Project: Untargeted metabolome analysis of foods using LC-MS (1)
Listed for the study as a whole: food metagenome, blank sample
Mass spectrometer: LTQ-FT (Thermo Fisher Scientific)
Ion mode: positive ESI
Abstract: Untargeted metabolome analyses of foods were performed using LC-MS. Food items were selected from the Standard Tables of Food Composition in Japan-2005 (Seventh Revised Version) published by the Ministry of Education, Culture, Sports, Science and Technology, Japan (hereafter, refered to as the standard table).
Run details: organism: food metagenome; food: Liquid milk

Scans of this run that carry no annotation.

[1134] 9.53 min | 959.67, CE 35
574.7707 ... 100
577.2576 ... 73

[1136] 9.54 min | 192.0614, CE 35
150.9059 ... 100
164.0052 ... 19
156.1265 ... 19
183.1519 ... 18
118.8370 ... 10
173.9309 ... 6
147.9494 ... 5

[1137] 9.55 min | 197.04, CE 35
150.9029 ... 100

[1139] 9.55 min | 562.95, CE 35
448.9460 ... 100
447.0416 ... 26
543.1160 ... 22
544.3654 ... 20
524.2329 ... 18
464.0803 ... 18
553.9825 ... 18
333.1269 ... 17
447.9442 ... 17
534.8986 ... 13
429.8386 ... 12
525.8594 ... 12
298.7682 ... 11
433.2244 ... 10
536.0117 ... 9
450.3578 ... 9
506.2784 ... 9
507.0439 ... 8
458.6617 ... 6
537.1477 ... 5
542.2059 ... 4

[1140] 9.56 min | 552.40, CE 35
507.1313 ... 100
524.6594 ... 42
439.1317 ... 40
436.9008 ... 19
511.5894 ... 18
436.1047 ... 13
437.9780 ... 8
479.0414 ... 8
528.9325 ... 7
542.1407 ... 6
516.9371 ... 5

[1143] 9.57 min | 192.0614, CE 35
156.1036 ... 100
171.2218 ... 84
183.0012 ... 12
119.0020 ... 7

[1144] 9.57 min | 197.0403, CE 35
150.9460 ... 100

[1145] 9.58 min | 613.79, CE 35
567.9791 ... 100
566.8702 ... 83
584.2177 ... 14
585.1740 ... 14
585.9413 ... 10
539.9552 ... 6
539.2207 ... 4
500.1090 ... 4
497.1403 ... 4
589.0699 ... 3
515.1503 ... 3
501.7713 ... 3

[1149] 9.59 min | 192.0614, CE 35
150.6889 ... 100
183.3244 ... 40
156.1186 ... 38
171.8530 ... 11
156.7978 ... 10
164.3979 ... 8
151.3106 ... 5
168.7171 ... 5

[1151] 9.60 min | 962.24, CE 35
848.8306 ... 100
946.8416 ... 37
938.8601 ... 24
846.9564 ... 22
656.9295 ... 17
832.7686 ... 16
734.8208 ... 15
639.8557 ... 14
915.5730 ... 7
719.0447 ... 6
831.5901 ... 5

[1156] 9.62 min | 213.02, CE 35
166.9110 ... 100
171.8210 ... 17
166.1497 ... 13
183.1345 ... 7
195.0947 ... 6
149.0109 ... 6
201.0671 ... 4
168.9863 ... 3

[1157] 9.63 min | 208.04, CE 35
166.9352 ... 100
187.2142 ... 58
195.6223 ... 56
150.8488 ... 26
162.2842 ... 26

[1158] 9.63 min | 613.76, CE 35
568.0168 ... 100
566.9529 ... 78
585.2177 ... 70
539.0901 ... 16
498.8307 ... 15
590.9109 ... 12
557.0288 ... 11
583.9235 ... 8
582.5546 ... 6
496.9172 ... 5

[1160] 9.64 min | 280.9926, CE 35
239.8189 ... 100
257.4931 ... 3

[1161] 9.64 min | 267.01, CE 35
225.8529 ... 100
243.7728 ... 14

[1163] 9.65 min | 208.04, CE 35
166.7519 ... 100
196.3320 ... 40
187.3211 ... 17
180.0429 ... 13
50.8670 ... 6
152.0459 ... 6

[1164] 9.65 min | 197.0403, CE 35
150.9745 ... 100
150.2456 ... 6

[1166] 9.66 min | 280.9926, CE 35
239.8167 ... 100

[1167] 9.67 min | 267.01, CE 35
225.9330 ... 100
243.7170 ... 13

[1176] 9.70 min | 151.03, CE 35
109.8802 ... 100
127.8792 ... 7

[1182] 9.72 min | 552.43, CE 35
506.8905 ... 100
438.9357 ... 40
507.5230 ... 14
487.9370 ... 13
543.0535 ... 10
473.7043 ... 7
450.2809 ... 5
455.8245 ... 4

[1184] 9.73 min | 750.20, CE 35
736.7044 ... 100
636.8623 ... 81
721.8715 ... 77
620.9214 ... 70
671.1935 ... 69
428.9956 ... 57
339.3002 ... 44
602.0463 ... 39
704.9013 ... 32
552.9695 ... 25
638.5649 ... 15

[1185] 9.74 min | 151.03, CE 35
109.8128 ... 100
127.8851 ... 6
130.4255 ... 4

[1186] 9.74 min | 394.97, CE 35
349.1673 ... 100
270.0263 ... 79
379.8318 ... 60
348.2903 ... 51
280.9373 ... 39
320.8006 ... 37
367.1109 ... 36
279.1806 ... 27
312.3000 ... 27
353.8869 ... 18
288.9614 ... 15
337.9885 ... 14
351.2292 ... 13
337.3359 ... 12
331.2739 ... 10
270.9551 ... 10
269.3391 ... 9

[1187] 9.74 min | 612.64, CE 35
567.0190 ... 100
565.8456 ... 49
589.5626 ... 21
584.5901 ... 15
516.1802 ... 6
214.9785 ... 4
558.8465 ... 3
497.9797 ... 3
583.0057 ... 3

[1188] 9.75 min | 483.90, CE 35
370.0540 ... 100
371.0233 ... 59
354.0493 ... 58
368.8231 ... 35
354.8962 ... 33
456.0975 ... 19
461.1625 ... 19
386.8520 ... 17
388.0149 ... 14
372.1487 ... 11
410.2335 ... 8
388.8932 ... 7
201.1562 ... 7
465.0354 ... 7
437.3966 ... 6
439.8693 ... 6
373.0727 ... 5
255.0422 ... 3

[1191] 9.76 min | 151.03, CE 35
109.8765 ... 100
127.8590 ... 5
130.4449 ... 5

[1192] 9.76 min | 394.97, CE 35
280.8381 ... 100
349.1172 ... 76
354.1914 ... 65
298.9142 ... 50
385.3129 ... 45
386.4370 ... 44
348.2798 ... 29
252.1243 ... 22
271.1871 ... 18
278.9351 ... 17
367.9257 ... 12
233.2192 ... 11
287.9033 ... 9
282.3373 ... 8
316.1516 ... 7
269.9883 ... 7
335.8951 ... 7
321.0869 ... 6

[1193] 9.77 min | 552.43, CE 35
506.9699 ... 100
439.0567 ... 59
538.2514 ... 32
421.0427 ... 22
423.0423 ... 21
438.1003 ... 17
494.0939 ... 11
506.2277 ... 7
509.0637 ... 6

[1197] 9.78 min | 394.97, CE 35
280.9419 ... 100
349.1721 ... 73
313.0535 ... 44
354.0421 ... 42
319.7647 ... 37
371.4554 ... 34
270.9926 ... 27
179.0889 ... 27
377.4297 ... 21
321.1697 ... 15
358.9458 ... 14
331.4005 ... 11
366.3942 ... 10
367.1523 ... 10
300.8681 ... 9
269.7781 ... 7
338.7578 ... 7

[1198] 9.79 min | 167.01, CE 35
125.8920 ... 100

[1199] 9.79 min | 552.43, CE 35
439.1636 ... 100
506.7925 ... 88
524.9906 ... 30
525.6944 ... 24
495.1234 ... 14
478.8915 ... 14
463.3041 ... 11
511.2057 ... 11
527.1405 ... 11
480.5710 ... 9
438.0804 ... 8
540.7133 ... 8
529.0226 ... 5
432.0498 ... 3

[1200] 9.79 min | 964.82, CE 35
850.5773 ... 100
869.3876 ... 49

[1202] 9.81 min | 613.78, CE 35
566.8848 ... 100
567.8731 ... 82
596.4747 ... 42
590.0557 ... 40
520.9595 ... 20
483.9495 ... 16
541.1202 ... 9
522.3514 ... 7
499.0677 ... 6
498.2640 ... 6

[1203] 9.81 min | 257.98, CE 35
199.0130 ... 100
240.0240 ... 69
216.8648 ... 55
239.0996 ... 38
237.0124 ... 18
234.9700 ... 12
211.9328 ... 7
200.8000 ... 6
213.8263 ... 3

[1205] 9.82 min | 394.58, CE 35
207.0574 ... 100
289.0479 ... 78
232.8983 ... 73
380.3519 ... 55
281.2750 ... 53
312.1293 ... 53
348.1655 ... 53
371.2018 ... 51
349.2416 ... 45
365.1464 ... 44
248.1656 ... 37
377.2088 ... 36
365.8425 ... 27
254.8486 ... 23
225.1493 ... 16
320.9836 ... 15
156.9713 ... 13
150.0665 ... 13

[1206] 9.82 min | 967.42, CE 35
731.0212 ... 100
922.0931 ... 39
852.7873 ... 30
500.6731 ... 22
820.3835 ... 10

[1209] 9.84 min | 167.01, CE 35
125.8272 ... 100

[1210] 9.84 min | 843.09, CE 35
821.5756 ... 100

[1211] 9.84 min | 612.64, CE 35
597.3560 ... 100
565.9922 ... 26
565.0264 ... 26
567.1874 ... 19
539.0274 ... 10
405.4758 ... 9
356.7982 ... 7

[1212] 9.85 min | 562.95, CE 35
534.6799 ... 100

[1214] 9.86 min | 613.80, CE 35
322.9529 ... 100

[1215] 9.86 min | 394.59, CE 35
371.2313 ... 100
281.1109 ... 56
319.0670 ... 54
349.3987 ... 47
353.7527 ... 45
345.1493 ... 42
367.0261 ... 42
296.2759 ... 40
246.9325 ... 39
253.0594 ... 39
347.1483 ... 32
351.0841 ... 27
335.9113 ... 26
233.1266 ... 17

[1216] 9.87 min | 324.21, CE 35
268.1420 ... 100

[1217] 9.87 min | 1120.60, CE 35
890.2218 ... 100
990.2131 ... 98
610.9974 ... 69
989.4462 ... 64
350.1350 ... 55

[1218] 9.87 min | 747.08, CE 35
618.9437 ... 100
407.7528 ... 74

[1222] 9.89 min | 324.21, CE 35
268.2026 ... 100

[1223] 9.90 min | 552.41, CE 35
534.9339 ... 100
511.3723 ... 40
241.0816 ... 19
295.2244 ... 17

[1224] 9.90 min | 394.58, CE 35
371.0392 ... 100
353.2221 ... 45
365.6860 ... 42
376.8721 ... 38
271.1116 ... 31
149.0824 ... 29
150.0912 ... 23
335.0330 ... 22
281.1252 ... 19
348.1158 ... 18
227.8079 ... 16
197.0477 ... 13

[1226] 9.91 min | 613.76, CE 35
598.9666 ... 100

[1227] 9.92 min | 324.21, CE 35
268.1608 ... 100

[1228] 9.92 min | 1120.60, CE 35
989.9468 ... 100
890.1074 ... 46

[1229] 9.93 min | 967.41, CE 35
700.3683 ... 100

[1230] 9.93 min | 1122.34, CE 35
989.9375 ... 100
746.3951 ... 27
878.1847 ... 15
991.0347 ... 6
969.9495 ... 6
663.7925 ... 4
890.4288 ... 3

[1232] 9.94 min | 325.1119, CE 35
269.1550 ... 100
268.1188 ... 78
288.9215 ... 36
271.1807 ... 13
319.0627 ... 7
307.1233 ... 6
162.8807 ... 4
246.9632 ... 3

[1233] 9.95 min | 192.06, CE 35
150.8707 ... 100
170.9187 ... 55
183.0347 ... 32
149.8840 ... 22
147.0526 ... 17
173.9992 ... 13
175.0479 ... 9

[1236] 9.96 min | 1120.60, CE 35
878.0568 ... 100

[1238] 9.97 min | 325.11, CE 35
269.1973 ... 100
268.1061 ... 41
288.9912 ... 22
288.2762 ... 7
315.7811 ... 5
212.1999 ... 5
144.8384 ... 3
258.1748 ... 3
270.7662 ... 3

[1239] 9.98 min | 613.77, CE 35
585.5665 ... 100

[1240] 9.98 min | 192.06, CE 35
171.0168 ... 100
177.9750 ... 56
135.9913 ... 41
149.8726 ... 31
172.1750 ... 28
145.8794 ... 25
172.9619 ... 23
174.0267 ... 19
183.2155 ... 17

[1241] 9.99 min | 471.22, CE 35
453.2896 ... 100
225.0314 ... 28
435.2310 ... 20
291.1234 ... 3

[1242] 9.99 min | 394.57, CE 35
380.7727 ... 100
340.9100 ... 74
348.8972 ... 38
328.1939 ... 36
385.6552 ... 29
263.7862 ... 27
377.0384 ... 25
313.1266 ... 21
319.2459 ... 20
351.2711 ... 19
263.0335 ... 11
301.0580 ... 10

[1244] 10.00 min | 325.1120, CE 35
269.2582 ... 100
268.1430 ... 68
288.8924 ... 37
307.1422 ... 8
162.8674 ... 7
271.0607 ... 7
252.9969 ... 4
213.2230 ... 3
